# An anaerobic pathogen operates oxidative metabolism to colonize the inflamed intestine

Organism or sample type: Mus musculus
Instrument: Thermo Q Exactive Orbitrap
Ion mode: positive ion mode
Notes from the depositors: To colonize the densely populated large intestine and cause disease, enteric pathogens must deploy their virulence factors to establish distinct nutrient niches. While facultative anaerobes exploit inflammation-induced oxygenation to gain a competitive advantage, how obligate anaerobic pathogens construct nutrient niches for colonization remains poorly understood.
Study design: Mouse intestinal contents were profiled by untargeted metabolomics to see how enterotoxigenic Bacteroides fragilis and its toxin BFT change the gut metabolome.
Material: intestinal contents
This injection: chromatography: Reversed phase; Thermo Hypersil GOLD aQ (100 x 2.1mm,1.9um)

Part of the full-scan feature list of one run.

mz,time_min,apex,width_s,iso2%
249.185,16.54,1.3e6,3,-
87.081,16.54,8.8e5,3,-
92.037,16.54,8.4e5,17,-
118.086,16.55,2.9e6,7,-
74.096,16.55,2.0e6,2,-
162.076,16.55,9.2e5,10,-
438.358,16.56,4.3e6,3,4
80.050,16.56,1.1e6,11,-
830.650,16.56,1.1e6,3,14
892.552,16.56,4.2e6,3,16
500.259,16.56,2.3e6,4,4
415.281,16.56,1.6e6,3,-
802.619,16.56,1.2e6,2,14
392.316,16.56,1.1e6,3,-
83.061,16.56,2.9e6,4,-
87.287,16.57,1.4e6,2,-
339.268,16.57,1.1e6,3,-
452.337,16.57,9.6e5,3,-
375.289,16.57,5.5e6,3,3
302.233,16.58,1.6e6,7,-
74.096,16.58,2.3e6,2,-
147.080,16.58,1.4e6,3,-
800.604,16.58,1.3e6,2,-
317.130,16.58,9.6e5,3,-
92.037,16.58,8.7e5,2,-
805.559,16.59,4.2e6,2,-
783.577,16.59,3.8e6,2,-
413.266,16.59,3.5e6,2,-
890.537,16.59,1.7e6,2,-
450.321,16.59,1.1e6,2,6
373.274,16.59,8.1e6,3,2
355.263,16.59,2.0e6,2,-
803.544,16.60,1.3e6,2,-
92.037,16.60,9.3e5,6,-
83.061,16.61,3.0e6,5,-
84.081,16.61,8.8e6,1,-
84.081,16.63,8.3e6,1,-
84.081,16.63,7.6e6,2,-
84.081,16.64,7.6e6,1,-
162.076,16.64,8.5e5,3,-
